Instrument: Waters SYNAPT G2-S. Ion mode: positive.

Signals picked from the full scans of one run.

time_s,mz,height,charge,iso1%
700,723.054,1.1e3,2,65
700,171.150,6.8e2,-,-
700,815.645,4.5e2,-,-
700,870.642,4.3e2,-,-
701,824.769,9.2e2,-,-
701,808.738,6.0e2,-,-
701,489.287,5.5e2,-,-
701,950.716,5.5e2,1,65
701,539.380,5.2e2,-,-
701,902.817,4.1e2,-,-
701,803.640,3.8e2,-,-
701,337.104,3.7e2,-,-
702,816.590,6.6e2,1,59
704,722.550,1.6e3,2,62
704,851.783,4.8e2,-,-
704,789.643,4.7e2,-,-
704,853.726,3.7e2,-,-
704,693.530,3.7e2,-,-
704,830.728,3.5e2,-,-
705,626.659,3.7e3,1,54
706,577.336,5.5e2,-,-
706,326.379,4.9e2,-,-
706,907.690,4.3e2,-,-
706,834.747,3.9e2,-,-
706,839.652,3.8e2,-,-
707,570.597,3.5e3,1,42
707,809.570,6.4e2,1,58
707,533.309,6.0e2,-,-
707,742.617,4.9e2,1,50
707,638.482,4.7e2,1,41
707,756.633,4.2e2,-,-
707,335.167,4.1e2,-,-
707,339.053,4.1e2,-,-
707,665.386,3.6e2,-,-
708,793.598,6.3e2,1,35
708,814.581,5.9e2,-,-
708,151.097,4.0e2,-,-
708,557.409,3.6e2,-,-
709,814.593,7.2e2,-,-
709,792.589,4.6e2,-,-
709,891.668,4.6e2,-,-
709,654.600,4.4e2,-,-
709,658.511,4.3e2,-,-
709,690.488,3.7e2,-,-
709,792.708,3.5e2,-,-
709,664.509,3.5e2,-,-
710,789.635,7.6e2,-,-
710,897.737,5.1e2,-,-
710,523.476,4.7e2,-,-
710,368.426,4.1e2,-,-
710,820.645,3.9e2,-,-
711,845.697,1.2e3,1,68
711,810.747,1.1e3,-,-
711,796.736,9.0e2,-,-
711,906.684,8.2e2,-,-
711,803.653,7.4e2,-,-
711,923.744,7.1e2,-,-
711,801.694,6.6e2,-,-
711,834.753,6.4e2,-,-
711,862.665,6.2e2,1,69
711,836.765,6.1e2,-,-
711,830.671,5.7e2,-,-
711,855.682,5.7e2,-,-
711,898.779,5.6e2,1,57
711,828.707,5.2e2,-,-
711,821.744,4.7e2,-,-
711,517.335,4.6e2,-,-
711,335.124,4.5e2,-,-
711,393.298,4.4e2,-,-
711,795.726,4.4e2,-,-
711,788.637,4.4e2,-,-
711,902.820,4.4e2,-,-
711,842.681,4.3e2,-,-
711,556.440,4.1e2,-,-
711,883.708,4.1e2,-,-
711,526.432,4.0e2,-,-
711,583.406,4.0e2,-,-
711,813.700,3.8e2,1,49
711,748.548,3.8e2,-,-
711,769.710,3.7e2,-,-
712,485.303,8.4e2,-,-
712,857.700,6.3e2,-,-
712,848.774,6.0e2,-,-
712,832.692,5.4e2,-,-
712,825.772,5.2e2,-,-
712,815.700,5.0e2,-,-
712,876.708,4.8e2,-,-
712,902.728,4.8e2,-,-
712,903.730,4.7e2,-,-
712,670.558,4.4e2,1,66
712,468.389,3.7e2,-,-
712,766.606,3.7e2,-,-
712,851.794,3.7e2,-,-
712,458.275,3.6e2,-,-
713,692.494,7.3e2,1,44
713,686.555,3.9e2,1,52
713,790.645,3.9e2,-,-
714,675.514,7.3e2,-,-
714,862.655,6.9e2,1,62
714,667.454,5.2e2,-,-
714,351.141,4.4e2,-,-
716,326.376,6.1e2,-,-
716,462.291,5.1e2,-,-
716,776.533,4.9e2,-,-
716,818.640,4.3e2,-,-
716,799.678,3.9e2,-,-
717,691.491,1.2e3,-,-
717,734.533,5.9e2,-,-
717,670.562,5.5e2,1,53
717,780.705,4.7e2,-,-
717,761.597,4.3e2,-,-
717,920.702,3.9e2,-,-
717,733.570,3.6e2,-,-
717,895.705,3.6e2,-,-
718,858.700,6.6e2,-,-
718,818.671,6.3e2,-,-
718,920.741,5.3e2,-,-
719,401.238,1.0e3,-,-
719,775.616,6.9e2,-,-
719,870.655,5.5e2,-,-
719,818.633,5.2e2,-,-
719,827.645,4.2e2,-,-
719,676.520,3.7e2,-,-
719,677.513,3.6e2,-,-
720,269.099,5.8e2,-,-
720,692.499,5.6e2,-,-
720,808.734,5.5e2,-,-
720,897.725,5.4e2,-,-
720,819.634,4.7e2,-,-
720,804.644,4.0e2,-,-
721,654.604,7.8e2,-,-
721,733.532,5.9e2,-,-
721,706.506,4.7e2,-,-
721,853.720,4.2e2,-,-
721,695.591,4.0e2,-,-
721,789.624,4.0e2,-,-
721,752.568,3.9e2,-,-
721,816.712,3.7e2,-,-
722,696.600,5.4e2,-,-
723,258.279,7.2e2,-,-
723,506.321,4.7e2,-,-
723,748.591,4.4e2,-,-
723,700.570,3.8e2,-,-
723,663.466,3.7e2,-,-
724,803.644,7.2e2,-,-
724,782.567,4.3e2,-,-
724,857.724,4.2e2,-,-
724,354.285,3.8e2,-,-
724,705.519,3.7e2,-,-
724,701.530,3.5e2,-,-
725,732.510,9.3e2,-,-
725,774.611,4.3e2,-,-
725,827.714,3.9e2,-,-
725,873.696,3.5e2,-,-
726,776.623,5.4e2,-,-
726,577.338,4.7e2,-,-
726,914.676,4.4e2,-,-
726,868.690,4.2e2,-,-
728,810.752,1.3e3,-,-
728,752.073,1.1e3,-,-
728,815.651,1.0e3,1,31
728,782.722,8.5e2,-,-
728,794.723,8.2e2,-,-
728,815.711,7.0e2,-,-
728,537.487,6.0e2,-,-
728,593.415,5.8e2,-,-
728,752.577,4.6e2,-,-
728,837.772,4.5e2,-,-
728,846.752,4.3e2,-,-
728,177.113,4.1e2,-,-
728,920.705,3.9e2,-,-
728,923.751,3.8e2,1,74
728,875.789,3.8e2,-,-
728,761.600,3.8e2,-,-
728,731.582,3.8e2,-,-
728,570.456,3.7e2,-,-
728,628.548,3.6e2,-,-
729,382.995,3.9e2,-,-
729,668.618,3.8e2,-,-
730,857.694,6.6e2,-,-
730,703.551,4.7e2,1,58
730,1096.848,3.9e2,-,-
730,195.123,3.6e2,-,-
730,535.395,3.6e2,-,-
731,751.571,1.2e3,-,-
731,792.584,4.5e2,-,-
731,804.657,4.4e2,-,-
731,614.484,4.1e2,-,-
731,835.757,3.9e2,-,-
731,594.370,3.8e2,-,-
732,556.406,9.4e2,-,-
732,895.703,5.1e2,-,-
732,638.484,4.9e2,-,-
732,902.728,4.9e2,-,-
732,876.790,4.8e2,-,-
732,790.578,4.8e2,-,-
732,827.654,4.6e2,-,-
732,577.447,4.4e2,-,-
732,898.733,4.2e2,-,-
732,849.768,4.2e2,-,-
733,733.531,6.2e2,-,-
734,633.507,5.0e2,-,-
735,667.453,4.4e2,-,-
735,489.292,3.9e2,-,-
736,649.482,7.0e2,1,52
736,550.343,6.1e2,-,-
736,821.738,4.6e2,-,-
736,628.551,4.5e2,-,-
736,131.064,4.3e2,-,-
736,751.566,4.2e2,-,-
736,844.698,3.9e2,-,-
736,859.709,3.8e2,-,-
737,719.523,9.7e2,1,27
737,523.414,6.7e2,-,-
737,832.685,6.6e2,-,-
737,849.778,4.2e2,-,-
737,745.547,3.6e2,-,-
737,778.572,3.6e2,-,-
738,539.381,1.1e3,-,-
738,829.666,8.0e2,-,-
738,365.136,5.3e2,-,-
738,489.286,5.0e2,-,-
738,826.632,3.8e2,-,-
738,922.729,3.6e2,-,-
739,644.457,1.4e3,-,-
739,313.185,4.5e2,-,-
740,649.477,9.1e2,-,-
740,720.524,5.1e2,-,-
740,691.485,4.4e2,-,-
740,899.782,4.3e2,-,-
740,773.664,3.8e2,-,-
741,689.473,5.9e2,-,-
741,871.704,5.5e2,-,-
741,853.727,3.8e2,-,-
742,536.166,2.9e3,1,51
742,677.509,6.0e2,-,-
742,850.791,5.1e2,1,78
742,870.644,4.8e2,-,-
742,841.726,3.9e2,-,-
744,822.753,1.1e3,1,53
744,808.739,9.4e2,-,-
744,869.698,8.5e2,-,-
744,689.483,7.8e2,-,-
744,551.503,7.6e2,-,-
744,523.472,7.3e2,-,-
744,883.707,6.5e2,-,-
744,862.786,5.7e2,-,-
744,393.298,5.4e2,-,-
744,806.725,5.3e2,-,-
744,549.488,5.1e2,-,-
744,834.753,5.1e2,1,42
744,923.740,5.0e2,-,-
744,790.639,4.8e2,-,-
744,593.420,4.5e2,-,-
744,579.535,4.0e2,-,-
744,787.678,4.0e2,-,-
744,583.403,3.8e2,-,-
744,291.141,3.7e2,-,-
744,863.634,3.6e2,-,-
744,867.687,3.5e2,-,-
745,682.510,7.8e2,-,-
745,701.530,5.0e2,-,-
745,199.181,3.6e2,-,-
745,715.487,3.6e2,-,-
746,813.693,4.9e2,-,-
746,509.458,4.1e2,-,-
746,672.535,4.0e2,-,-
746,731.521,4.0e2,-,-
746,228.204,3.7e2,-,-
747,776.539,6.4e2,-,-
747,476.406,5.8e2,-,-
747,782.715,5.3e2,-,-
747,215.127,4.8e2,-,-
747,512.378,4.5e2,-,-
747,870.711,4.4e2,-,-
747,731.574,3.7e2,-,-
747,698.592,3.5e2,-,-
748,430.389,4.6e2,-,-
748,326.378,4.5e2,-,-
748,718.512,4.2e2,-,-
749,694.549,5.0e2,-,-
749,663.459,5.0e2,1,41
749,921.725,4.2e2,-,-
749,781.092,4.1e2,-,-
749,820.651,4.1e2,-,-
749,696.579,4.0e2,1,67
749,535.470,3.9e2,-,-
749,920.720,3.8e2,-,-
750,726.536,5.8e2,-,-
750,717.502,5.5e2,-,-
750,842.717,4.8e2,-,-
750,584.614,4.7e2,-,-
750,335.126,3.9e2,-,-
750,776.620,3.8e2,-,-
750,489.294,3.6e2,-,-
752,774.541,8.3e2,1,39
752,401.240,7.3e2,-,-
752,816.599,4.8e2,-,-
752,825.695,3.7e2,-,-
753,733.524,7.2e2,-,-
753,533.310,6.3e2,-,-
753,816.658,5.3e2,-,-
753,577.444,5.1e2,-,-
753,804.646,4.9e2,-,-
753,301.075,4.2e2,-,-
754,871.715,6.7e2,-,-
754,702.534,3.9e2,-,-
754,748.555,3.5e2,-,-
755,801.700,5.1e2,-,-
755,808.731,5.0e2,-,-
755,703.544,4.6e2,-,-
755,495.357,3.8e2,-,-
755,859.689,3.8e2,-,-
755,856.686,3.7e2,-,-
756,781.098,8.4e2,2,76
756,845.707,6.1e2,-,-
756,857.687,5.9e2,-,-
756,846.705,5.5e2,-,-
756,719.515,4.9e2,-,-
756,857.716,4.1e2,-,-
756,638.486,4.0e2,-,-
756,813.695,4.0e2,-,-
757,816.590,1.1e3,-,-
757,577.341,5.2e2,-,-
757,898.767,4.6e2,-,-
757,919.713,3.6e2,-,-
757,683.514,3.6e2,-,-
757,1084.805,3.6e2,-,-
758,304.300,8.8e2,-,-
758,831.692,6.4e2,-,-
758,817.605,6.2e2,-,-
758,747.552,5.2e2,-,-
758,801.633,5.2e2,-,-
758,809.740,4.9e2,-,-
758,921.729,3.7e2,1,75
758,665.388,3.7e2,-,-
760,796.737,1.2e3,-,-
760,824.766,1.1e3,-,-
760,876.801,8.9e2,1,65
760,850.784,8.4e2,-,-
760,780.591,8.1e2,-,-
760,919.702,6.4e2,1,51
760,768.706,6.1e2,-,-
760,829.724,5.8e2,-,-
760,827.709,5.8e2,-,-
760,834.760,5.6e2,1,65
760,462.293,5.3e2,-,-
760,855.740,5.2e2,1,59
760,795.726,4.7e2,-,-
760,923.745,4.6e2,-,-
760,712.608,4.2e2,-,-
760,694.536,3.9e2,-,-
760,856.693,3.8e2,-,-
760,731.525,3.7e2,-,-
760,700.573,3.7e2,-,-
760,577.519,3.6e2,-,-
761,284.331,8.8e2,-,-
761,830.674,5.1e2,-,-
761,717.563,5.1e2,-,-
761,462.288,4.7e2,-,-
761,827.636,4.5e2,-,-
761,539.371,4.4e2,-,-
761,1052.819,4.4e2,-,-
761,872.722,4.3e2,-,-
761,774.550,4.3e2,-,-
762,733.539,8.2e2,-,-
762,831.670,6.5e2,-,-
762,820.743,5.6e2,-,-
762,301.074,4.1e2,-,-
762,388.394,3.7e2,-,-
763,732.503,7.1e2,-,-
763,776.534,5.7e2,-,-
763,790.593,4.3e2,-,-
763,311.295,4.1e2,-,-
763,877.648,3.7e2,-,-
765,1040.782,9.2e2,-,-
765,715.493,5.9e2,-,-
766,557.407,4.7e2,-,-
766,783.602,4.2e2,-,-
766,187.126,3.6e2,-,-
767,841.666,7.4e2,-,-
767,844.688,7.0e2,-,-
767,845.685,6.5e2,-,-
767,874.781,5.5e2,-,-
767,832.690,5.0e2,-,-
767,923.741,4.2e2,-,-
767,814.588,4.0e2,-,-
767,900.789,3.8e2,-,-
767,773.662,3.7e2,-,-
768,668.618,6.4e3,1,51
768,996.761,1.6e3,1,40
768,230.248,1.3e3,-,-
768,970.740,6.7e2,1,44
768,1041.784,6.5e2,-,-
768,733.532,6.5e2,-,-
768,870.740,5.2e2,-,-
768,677.513,4.9e2,-,-
768,895.717,4.9e2,-,-
768,522.384,4.6e2,-,-
768,770.555,4.6e2,-,-
